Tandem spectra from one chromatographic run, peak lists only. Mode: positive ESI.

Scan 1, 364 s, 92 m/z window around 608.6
457.2335: 100
913.4573: 42
457.7356: 37
587.3095: 22
816.4048: 20
914.4622: 18
587.8112: 13
458.2363: 10
233.1619: 10
261.1572: 9
817.4086: 7
915.4649: 5
588.3129: 5

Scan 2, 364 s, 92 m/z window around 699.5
688.3818: 100
660.3475: 75
488.2668: 52
729.1596: 39
401.2335: 38
682.8557: 36
656.3307: 32
683.3589: 29
689.3795: 26
661.3524: 22
656.8406: 21
682.3228: 18
694.3527: 17
470.2552: 17
201.1201: 15
270.1391: 15
710.3567: 15
660.8527: 14
683.8575: 13
173.0892: 13
657.3325: 13
717.3683: 12
545.2876: 12
383.2249: 12
456.2500: 12
173.1235: 12
288.1512: 11
243.1059: 11

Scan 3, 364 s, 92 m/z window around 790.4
136.0728: 100
689.3240: 86
345.1393: 76
773.9410: 60
1144.5217: 48
664.2851: 47
627.2191: 47
972.4323: 43
773.4401: 41
695.8143: 40
525.2844: 38
816.4055: 35
1145.5227: 28
690.3221: 27
696.3135: 25
765.8645: 25
774.4423: 24
265.1122: 23
773.4639: 22
766.3685: 21
795.8624: 20
614.7753: 20
817.4050: 18
284.1204: 17
1067.5425: 17
237.1208: 17
614.2846: 16
446.1864: 16

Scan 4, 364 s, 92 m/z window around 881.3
913.4544: 100
204.0852: 69
914.4591: 46
126.0528: 23
915.4586: 21
859.4496: 20
138.0519: 17
186.0735: 17
168.0624: 17
562.3492: 15
841.4361: 10
1187.0918: 10
1074.5312: 9
1188.1144: 9
1187.1482: 7
917.4828: 7
915.9484: 6
914.5131: 6
893.4316: 6
916.4548: 6
860.4405: 6
1187.5959: 6
845.4576: 6
1186.6152: 5
1187.6334: 5
695.5805: 5
927.3909: 5
366.1421: 5

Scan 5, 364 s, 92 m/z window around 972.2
1017.5486: 100
968.4676: 48
204.0817: 38
1018.5441: 34
1074.4938: 29
969.4741: 28
138.0508: 28
967.0073: 28
966.4965: 25
965.9952: 24
1019.5468: 20
952.5186: 19
974.5087: 17
967.4890: 17
1075.5260: 16
973.9766: 15
857.4754: 15
953.5090: 14
168.0662: 14
966.5264: 13
186.0750: 12
988.4783: 12
1187.5992: 12
1089.4424: 11
366.1374: 11
989.5013: 11
126.0550: 11
934.5095: 11

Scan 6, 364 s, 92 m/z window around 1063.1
1195.5898: 100
1018.5529: 87
1033.5063: 71
918.3779: 67
736.1731: 65
1187.1368: 64
1187.5892: 62
894.4154: 61
884.5251: 61
862.2656: 60
138.0569: 58
1126.5856: 57
918.1068: 57
204.0832: 56
1073.6746: 56
1071.6038: 56
1017.5553: 52
911.0480: 51
1077.5350: 50
1070.6147: 50
1067.5433: 50
1064.5779: 50
977.9164: 48
791.4377: 48
1187.1719: 47
904.3860: 46
885.6017: 46
868.3590: 45

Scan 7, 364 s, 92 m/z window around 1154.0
1173.6083: 100
1174.6156: 58
913.4590: 41
914.4565: 25
1195.5874: 15
1175.6056: 12
1196.5912: 8
915.4552: 7
1175.6443: 6
204.0835: 6
816.4142: 6
1176.6191: 5

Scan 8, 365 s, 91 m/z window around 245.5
223.0624: 100
243.6846: 72
279.1547: 59
242.7826: 50
149.0202: 49
182.9591: 43
217.1049: 40
207.0295: 38
205.0835: 35
281.0499: 34
267.0592: 30
223.9865: 28
239.0871: 24
141.9553: 22
224.0621: 22
243.1163: 17
307.1269: 17
201.0054: 17
208.9395: 16
215.1225: 16
249.0531: 15
214.9133: 15
230.8873: 15
137.9609: 15
244.1886: 15
225.0550: 13
236.9383: 13
273.1651: 13

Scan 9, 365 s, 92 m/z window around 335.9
344.6957: 100
281.0479: 52
297.0817: 38
363.6705: 33
345.1978: 30
335.6905: 21
557.2859: 20
132.0993: 19
355.6825: 18
330.6801: 15
301.1390: 14
282.0491: 14
539.2781: 12
325.1994: 12
298.0806: 12
299.0765: 9
233.1492: 9
173.0889: 9
371.6538: 8
336.1928: 8
283.0451: 8
303.8965: 8
364.1685: 8
303.6422: 8
349.6520: 7
308.0885: 7
331.1759: 7
456.2427: 6

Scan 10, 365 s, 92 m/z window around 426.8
437.8946: 100
391.8754: 99
404.5220: 77
385.8783: 75
440.5655: 71
438.2295: 66
392.2111: 59
173.1252: 50
506.2684: 46
404.8617: 45
386.2103: 41
440.8954: 37
233.1629: 36
457.2314: 34
632.3198: 32
261.1564: 30
455.5761: 29
409.8477: 27
556.2765: 23
201.1203: 22
560.2855: 22
120.0787: 20
476.2133: 20
456.2482: 19
448.2618: 19
517.2922: 19
438.5616: 18
760.3774: 18

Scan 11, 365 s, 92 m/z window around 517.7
726.3632: 100
476.7675: 78
727.3641: 36
477.2716: 34
613.2777: 33
199.1772: 29
510.9180: 28
136.0737: 27
227.1722: 27
182.0778: 26
515.9650: 24
689.3237: 23
511.2431: 21
543.2228: 20
441.7975: 18
615.8011: 18
543.5544: 17
839.4421: 17
506.2610: 14
516.2987: 14
614.2835: 13
658.3647: 13
728.3676: 10
445.7940: 10
477.7695: 10
530.5789: 10
557.2829: 9
273.1316: 8

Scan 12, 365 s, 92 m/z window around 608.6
457.2343: 100
913.4600: 41
457.7358: 36
587.3104: 21
816.4079: 19
914.4643: 17
587.8116: 12
458.2381: 10
233.1624: 9
261.1574: 9
817.4068: 8
915.4650: 5
588.3129: 4

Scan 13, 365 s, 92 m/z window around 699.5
688.3839: 100
689.3890: 38
401.2358: 32
710.3654: 19
488.2670: 16
402.2383: 8
711.3702: 8
456.2415: 8
383.2265: 8
557.2858: 8
729.1591: 8
670.3740: 7
660.3521: 7
690.3896: 7
470.2563: 6
270.1445: 6
539.2773: 5
732.3475: 4

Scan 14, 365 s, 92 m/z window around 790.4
136.0738: 100
345.1419: 96
689.3241: 83
1144.5253: 58
972.4395: 46
614.2891: 41
696.3151: 39
695.8124: 32
1145.5269: 29
795.3594: 28
690.3264: 27
1073.4896: 26
237.1211: 26
973.4390: 23
857.4200: 22
623.2875: 22
446.1848: 22
806.3477: 21
614.7897: 21
265.1165: 21
574.2979: 20
814.3273: 19
901.3898: 17
705.3152: 17
795.8582: 16
786.3596: 16
129.0994: 15
346.1432: 15

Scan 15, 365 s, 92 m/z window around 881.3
913.4557: 100
914.4632: 49
204.0856: 45
915.4683: 28
901.3956: 18
138.0533: 17
839.4323: 16
913.4919: 15
168.0622: 14
840.4761: 14
839.4636: 14
324.1949: 13
126.0505: 12
840.4427: 12
613.2881: 12
562.3516: 12
859.4427: 12
186.0782: 11
1187.0959: 10
890.3570: 10
822.3019: 9
819.2835: 9
841.2924: 8
1187.6128: 8
707.1807: 8
763.3088: 8
1074.5516: 8
828.2939: 8

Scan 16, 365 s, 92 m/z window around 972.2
952.5342: 100
1017.5445: 46
953.5259: 45
1018.5329: 18
954.5352: 18
966.4800: 11
968.4752: 11
974.5176: 10
965.9982: 10
204.0845: 9
975.5082: 9
1018.5648: 8
966.9910: 8
613.2795: 8
970.4617: 7
1074.5292: 7
974.4851: 7
966.0298: 7
1187.1047: 7
985.4921: 6
324.1942: 6
955.5406: 6
933.5104: 6
984.4954: 6
967.5115: 6
726.3550: 6
1019.5360: 6
966.5042: 5

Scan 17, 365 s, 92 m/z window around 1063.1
994.3748: 100
1017.5203: 88
1070.5934: 83
871.4426: 81
1186.6351: 80
874.1457: 78
1071.5988: 76
324.1941: 74
1056.4141: 69
1050.5157: 69
1033.4954: 68
882.5183: 66
900.7784: 63
892.2130: 63
1090.5374: 63
870.1312: 62
1034.5234: 61
831.6460: 61
928.7179: 58
916.5476: 58
910.6558: 57
905.0870: 57
888.4051: 57
1074.5558: 55
826.6074: 55
1187.6149: 55
1018.5257: 54
1018.5739: 54

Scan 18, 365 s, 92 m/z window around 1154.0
1173.6146: 100
1174.6136: 80
913.4589: 63
914.4662: 37
1175.6134: 22
1195.5868: 11
915.4682: 8
1196.5919: 8
1195.6212: 7
1060.5356: 6
1176.6036: 6
1027.5120: 5
1197.5912: 5
916.4941: 5
895.4623: 4
204.0842: 4

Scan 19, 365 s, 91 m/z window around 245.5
242.7826: 100
223.0597: 39
243.1169: 32
307.1266: 26
279.1564: 24
182.9594: 22
149.0208: 20
267.0597: 20
248.1076: 20
281.0458: 20
223.9845: 16
205.0832: 16
217.1033: 15
237.4556: 15
243.6855: 14
207.0280: 13
141.9560: 11
239.0882: 10
154.9994: 9
248.4419: 9
208.9440: 8
190.9341: 8
201.0063: 8
214.9163: 7
426.1252: 7
237.7887: 6
215.1226: 6
230.8866: 6

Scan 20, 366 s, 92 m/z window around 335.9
344.6971: 100
363.6695: 35
345.1996: 32
335.6901: 29
557.2892: 24
355.6845: 23
132.0994: 20
281.0470: 18
371.6544: 13
297.0805: 12
539.2786: 12
364.1711: 11
336.1927: 10
371.1510: 9
233.1478: 9
456.2406: 9
356.1862: 8
345.6990: 8
356.6787: 7
307.1267: 7
301.1393: 6
330.8304: 6
282.0506: 6
558.2916: 5
270.1406: 5
303.6453: 5
331.1717: 5
521.2644: 5

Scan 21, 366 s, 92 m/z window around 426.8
404.5224: 100
391.8724: 100
385.8748: 69
404.8604: 67
437.8979: 58
392.2070: 56
233.1609: 51
440.5669: 49
173.1253: 48
632.3243: 47
261.1564: 42
438.2302: 41
456.2506: 38
457.2383: 38
386.2048: 34
120.0772: 30
470.1749: 30
517.2929: 29
506.2682: 28
409.8463: 27
476.2098: 25
448.2611: 24
470.7697: 24
129.0995: 23
469.2695: 22
136.0724: 20
405.1963: 20
467.2686: 19

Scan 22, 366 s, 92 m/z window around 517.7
726.3639: 100
476.7695: 90
477.2721: 42
727.3661: 37
613.2808: 34
199.1778: 33
227.1736: 29
839.4489: 17
136.0737: 16
182.0788: 14
543.2245: 14
477.7735: 12
614.2800: 12
689.3270: 12
557.2900: 12
543.5575: 10
728.3680: 9
840.4539: 8
441.7985: 8
450.2178: 7
530.5742: 7
345.1502: 7
506.2564: 7
335.1892: 6
543.8884: 5
548.5521: 5
558.2902: 5
561.2747: 4

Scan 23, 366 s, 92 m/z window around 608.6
457.2336: 100
913.4590: 42
457.7350: 38
816.4052: 21
587.3094: 20
914.4634: 18
587.8096: 11
233.1621: 11
458.2367: 10
261.1573: 9
817.4062: 8
915.4610: 5
588.3121: 4

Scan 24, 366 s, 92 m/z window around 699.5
688.3841: 100
689.3870: 34
401.2367: 34
710.3638: 16
488.2664: 14
557.2856: 9
383.2263: 7
690.3864: 7
670.3724: 7
539.2779: 7
402.2378: 6
711.3646: 6
726.3445: 6
270.1413: 6
470.2556: 6
456.2418: 5
732.3440: 4

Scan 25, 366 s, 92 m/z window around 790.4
136.0736: 100
345.1418: 94
689.3234: 89
1144.5215: 62
972.4421: 56
614.2844: 43
695.8171: 41
795.3575: 36
696.3157: 32
623.2833: 31
690.3290: 31
1145.5259: 30
237.1219: 27
265.1150: 27
857.4158: 25
795.8544: 25
973.4461: 24
1073.4829: 23
446.1880: 23
705.3229: 21
614.7859: 21
806.3415: 20
537.2487: 19
901.3860: 19
346.1451: 19
574.2946: 19
814.3320: 18
786.3545: 18

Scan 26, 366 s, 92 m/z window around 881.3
913.4520: 100
839.4434: 94
914.4523: 45
840.4490: 42
915.4727: 38
204.0816: 33
324.2004: 20
732.3500: 18
902.3978: 18
901.3752: 16
914.4844: 16
870.4903: 15
915.9752: 15
1074.5060: 14
654.2693: 14
916.4835: 14
841.4413: 13
804.7151: 13
842.4459: 13
727.3151: 13
696.2014: 12
702.3112: 12
138.0527: 12
1187.1302: 12
859.4382: 11
764.2009: 11
774.7549: 11
186.0754: 11

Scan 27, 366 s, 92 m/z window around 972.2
952.5291: 100
953.5309: 66
954.5344: 14
974.5056: 13
1017.5507: 11
1018.5414: 10
613.2768: 9
726.3668: 8
966.5074: 7
966.0242: 6
962.5138: 6
955.5429: 5
227.1733: 5
450.2214: 5
335.1901: 5
967.4877: 4
934.5197: 4

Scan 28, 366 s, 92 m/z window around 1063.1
863.6509: 100
953.5143: 92
984.3608: 83
1070.5968: 79
753.5056: 78
921.3880: 77
324.1980: 75
964.1505: 75
893.3649: 72
628.3004: 72
899.5974: 69
732.3406: 68
849.4529: 67
904.1663: 66
898.0889: 66
1076.5492: 65
961.3990: 61
905.4210: 59
884.7078: 59
885.1249: 59
848.6204: 58
830.6258: 57
1020.5479: 56
1018.5875: 56
800.2369: 56
782.1617: 55
939.0245: 54
934.9514: 54

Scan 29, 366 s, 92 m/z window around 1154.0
1173.6106: 100
1174.6074: 69
913.4601: 57
1121.5421: 23
914.4572: 19
1175.6095: 18
1122.5538: 11
1176.6088: 9
1195.5930: 8
1175.6697: 7
1027.4901: 7
915.4579: 6
817.4246: 5
914.4943: 5
1196.6122: 4
1123.5547: 4
767.3436: 4

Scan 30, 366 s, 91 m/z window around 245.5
242.7828: 100
243.1156: 37
307.1249: 33
223.0614: 26
248.1048: 22
237.4570: 20
279.1566: 13
281.0464: 13
182.9578: 13
223.9841: 12
149.0212: 12
267.0589: 11
217.1015: 11
207.0283: 10
205.0818: 10
239.0874: 9
426.1282: 8
243.4500: 8
237.7876: 8
307.6282: 7
238.1211: 7
208.9418: 7
141.9555: 6
248.4398: 6
214.9138: 6
248.7725: 6
201.0055: 5
137.9612: 5

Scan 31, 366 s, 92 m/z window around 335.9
344.6957: 100
345.1984: 32
363.6681: 29
335.6903: 25
557.2897: 22
132.0995: 16
355.6852: 15
281.0473: 13
539.2782: 12
371.6541: 10
364.1710: 9
336.1919: 9
297.0793: 8
233.1472: 8
371.1516: 8
456.2410: 8
345.6989: 8
558.2910: 6
356.1852: 6
356.6756: 6
307.1259: 6
383.2240: 5
330.8304: 5
521.2690: 4

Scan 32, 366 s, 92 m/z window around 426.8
391.8748: 100
404.5234: 79
385.8767: 59
392.2095: 54
457.2361: 51
404.8559: 47
456.2441: 40
387.1666: 38
233.1629: 36
386.2069: 35
470.7687: 32
632.3183: 32
261.1554: 30
120.0784: 27
470.1729: 26
476.2052: 25
438.2303: 21
437.8893: 20
467.2596: 20
173.1253: 19
409.8495: 19
448.2608: 18
517.2935: 18
392.5407: 17
136.0724: 15
471.2739: 15
409.5187: 14
440.5645: 14

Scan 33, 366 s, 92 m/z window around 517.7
726.3633: 100
476.7697: 86
477.2706: 38
727.3661: 35
613.2783: 32
199.1781: 28
227.1731: 26
561.2769: 17
839.4460: 16
557.2867: 13
614.2808: 12
477.7720: 10
136.0727: 10
561.7773: 9
182.0779: 8
857.4014: 8
728.3657: 8
450.2146: 7
840.4444: 7
689.3215: 7
543.2236: 7
335.1889: 6
478.7357: 6
539.2731: 5
558.2838: 5
543.5582: 5
506.2576: 5
441.7948: 5

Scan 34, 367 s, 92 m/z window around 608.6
457.2330: 100
913.4590: 43
457.7351: 37
587.3063: 20
816.4081: 19
914.4617: 18
587.8088: 12
458.2356: 11
233.1617: 10
261.1569: 8
817.4074: 8
915.4624: 5
588.3101: 4

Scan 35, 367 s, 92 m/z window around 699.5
688.3857: 100
689.3897: 31
401.2366: 30
710.3655: 16
488.2680: 11
690.3892: 8
557.2904: 7
670.3725: 7
732.3467: 7
402.2384: 6
539.2779: 6
711.3692: 6
726.3506: 5
383.2237: 5
456.2422: 5
270.1415: 5
470.2574: 5

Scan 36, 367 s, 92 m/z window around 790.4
136.0734: 100
689.3243: 91
345.1413: 86
1144.5244: 58
972.4365: 50
695.8113: 36
614.2873: 35
1145.5309: 30
623.2864: 27
690.3278: 26
696.3173: 23
237.1209: 23
614.7861: 23
973.4445: 22
265.1155: 22
857.4059: 21
901.3863: 21
806.3438: 19
537.2457: 17
705.3236: 17
574.2981: 16
814.3354: 16
795.3549: 15
1073.4847: 15
446.1882: 14
1146.5349: 14
786.3531: 14
346.1471: 13

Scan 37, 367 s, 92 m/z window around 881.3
913.4591: 100
839.4496: 73
914.4570: 58
915.4686: 34
840.4604: 33
324.1989: 21
857.3871: 17
675.1951: 16
797.2233: 15
732.3634: 15
923.4535: 14
862.3823: 14
766.2738: 13
901.3906: 13
688.3033: 13
204.0845: 13
849.3047: 12
857.4144: 12
926.4464: 12
872.3629: 11
871.4406: 11
696.6062: 10
815.2080: 10
710.3649: 10
915.9578: 10
776.1650: 10
827.2731: 10
678.2094: 10

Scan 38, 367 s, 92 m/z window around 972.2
952.5323: 100
953.5344: 52
1017.5434: 37
1018.5452: 26
954.5443: 14
974.5095: 12
984.4946: 10
613.2824: 7
1019.5497: 6
975.5029: 6
965.9933: 6
966.4992: 6
726.3596: 6
1074.5222: 5
227.1738: 4
450.2131: 4
985.4906: 4

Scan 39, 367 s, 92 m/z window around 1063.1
1017.5391: 100
1070.5966: 96
1033.5278: 83
892.6841: 72
1033.4788: 69
1034.5314: 67
1017.5781: 66
1071.5980: 66
881.5253: 55
795.2065: 53
849.6368: 52
1075.5177: 52
874.4336: 51
854.5949: 49
984.5167: 46
871.4468: 45
977.3387: 44
887.4340: 44
986.5157: 42
902.9708: 40
1035.5304: 39
1032.4690: 39
995.8138: 38
976.3350: 38
871.5919: 37
962.8226: 37
962.0645: 37
952.3881: 37

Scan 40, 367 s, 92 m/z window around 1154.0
1173.6129: 100
1174.6149: 62
913.4553: 61
1121.5365: 39
1122.5449: 28
914.4592: 25
1175.6079: 23
1121.5756: 18
1195.5995: 15
1123.5398: 11
1196.5912: 10
1125.5371: 10
915.4531: 8
1176.6155: 6
1144.5193: 6
1121.6229: 5
1143.5297: 5
1017.5491: 5
1027.5052: 5
1122.6030: 5
1166.5321: 5
1123.5743: 4
817.4056: 4
914.5116: 4
895.4424: 4

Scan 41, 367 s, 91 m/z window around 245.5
242.7829: 100
243.1186: 29
223.0609: 26
248.1062: 23
307.1272: 23
237.4542: 16
281.0490: 15
279.1551: 14
149.0206: 14
182.9590: 12
267.0599: 12
207.0298: 11
217.1042: 11
223.9856: 10
205.0828: 10
426.1253: 8
239.0860: 8
248.4382: 7
208.9414: 7
238.1245: 7
141.9553: 6
290.6289: 6
237.7910: 5
190.9330: 5
154.9991: 5
224.0625: 5
307.6291: 5
214.9130: 5

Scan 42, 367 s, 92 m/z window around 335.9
344.6959: 100
345.1992: 30
363.6682: 29
335.6900: 26
557.2894: 21
355.6853: 20
132.0992: 16
281.0474: 11
374.5164: 11
371.6548: 11
539.2768: 11
364.1712: 10
297.0790: 9
371.1515: 8
336.1896: 8
356.1858: 8
456.2401: 8
374.8515: 7
233.1477: 7
345.6999: 7
307.1262: 6
558.2925: 6
356.6770: 6
330.8330: 5
166.0839: 5
521.2666: 4
375.8534: 4
301.1365: 4

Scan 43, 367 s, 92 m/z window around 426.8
391.8737: 100
387.1682: 84
404.5226: 79
385.8752: 65
392.2118: 62
404.8562: 55
457.2351: 49
387.5018: 43
120.0785: 42
632.3196: 40
456.2433: 40
233.1623: 36
467.2780: 34
173.1253: 29
261.1582: 29
440.5668: 28
438.2294: 28
409.8432: 26
386.2215: 23
476.2060: 22
517.2943: 22
437.8893: 20
386.2029: 18
399.8621: 17
405.1914: 17
440.8987: 17
437.9065: 16
129.0999: 15

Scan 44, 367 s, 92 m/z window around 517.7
726.3644: 100
476.7698: 96
561.2730: 53
477.2707: 45
727.3654: 38
613.2774: 34
561.7774: 31
199.1781: 31
227.1727: 29
857.3959: 20
478.7350: 18
839.4449: 17
557.2891: 17
614.2820: 12
477.7719: 12
558.2831: 11
562.2744: 11
956.4642: 10
858.3961: 10
479.2389: 9
450.2136: 9
136.0732: 9
728.3676: 8
840.4465: 7
182.0782: 7
335.1875: 6
441.7952: 6
506.2595: 6

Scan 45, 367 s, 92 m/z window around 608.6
457.2333: 100
913.4575: 40
457.7357: 37
816.4049: 20
587.3096: 19
914.4626: 19
458.2351: 11
233.1620: 10
587.8098: 9
261.1566: 9
817.4054: 8
915.4595: 5

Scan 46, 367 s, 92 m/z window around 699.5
688.3838: 100
401.2349: 32
689.3864: 31
710.3615: 16
488.2666: 12
557.2864: 8
732.3417: 7
690.3857: 7
711.3693: 6
670.3695: 6
402.2382: 6
383.2257: 6
456.2407: 6
726.3463: 6
270.1395: 6
539.2781: 5
470.2589: 5

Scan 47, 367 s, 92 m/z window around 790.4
345.1388: 100
136.0729: 99
689.3241: 84
1144.5242: 51
972.4308: 43
695.8174: 38
614.2883: 34
1145.5288: 30
690.3250: 29
623.2946: 29
696.3157: 27
973.4406: 24
446.1887: 22
806.3456: 22
237.1216: 22
901.3877: 22
265.1149: 21
614.7885: 20
795.3512: 20
1073.4829: 18
816.3984: 17
786.3470: 16
346.1472: 16
696.8228: 16
705.3270: 15
814.8372: 15
1055.4717: 14
857.4079: 13

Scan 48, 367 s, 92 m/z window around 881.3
913.4583: 100
839.4483: 48
857.3873: 44
840.4462: 32
914.4402: 26
858.3977: 24
914.4681: 23
915.4694: 22
861.3853: 15
795.2378: 12
727.3405: 11
872.3911: 11
650.2760: 9
916.4633: 9
780.2411: 9
840.3769: 9
652.3232: 9
708.6194: 9
889.2652: 9
204.0857: 8
613.2828: 8
790.2189: 8
726.3523: 8
878.4190: 8
748.1777: 8
833.3949: 8
819.2025: 8
679.6367: 7

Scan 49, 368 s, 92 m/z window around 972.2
952.5349: 100
953.5296: 35
954.5392: 18
1017.5417: 17
1018.5433: 12
974.5098: 11
966.0010: 8
966.4905: 7
613.2789: 6
960.4523: 5
726.3539: 5
955.5334: 5
1074.5267: 4

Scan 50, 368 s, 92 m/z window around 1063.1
1018.5524: 100
1032.3002: 76
324.1963: 74
955.4933: 70
732.3436: 67
920.5282: 63
892.4635: 57
1054.2821: 56
1040.4924: 55
877.0895: 53
919.5548: 52
903.4051: 51
881.1495: 51
870.4882: 50
865.4103: 50
1071.5732: 50
836.1237: 49
834.4782: 49
833.3711: 49
955.3564: 47
1071.6353: 47
930.5001: 46
925.4861: 46
916.7994: 46
906.4532: 46
900.3782: 46
1019.5669: 45
1017.5256: 45

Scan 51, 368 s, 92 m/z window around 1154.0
1121.5458: 100
1173.6125: 88
1122.5513: 64
1174.6124: 49
913.4558: 48
914.4549: 25
1123.5321: 14
1195.5795: 12
1175.6292: 10
1196.6018: 10
1125.5322: 10
1175.5905: 8
1144.5151: 7
816.4144: 6
1123.5951: 6
1147.5281: 5
785.3613: 4
915.4548: 4
1057.7733: 4
767.3439: 4
1165.5026: 4

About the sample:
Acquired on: TripleTOF 6600
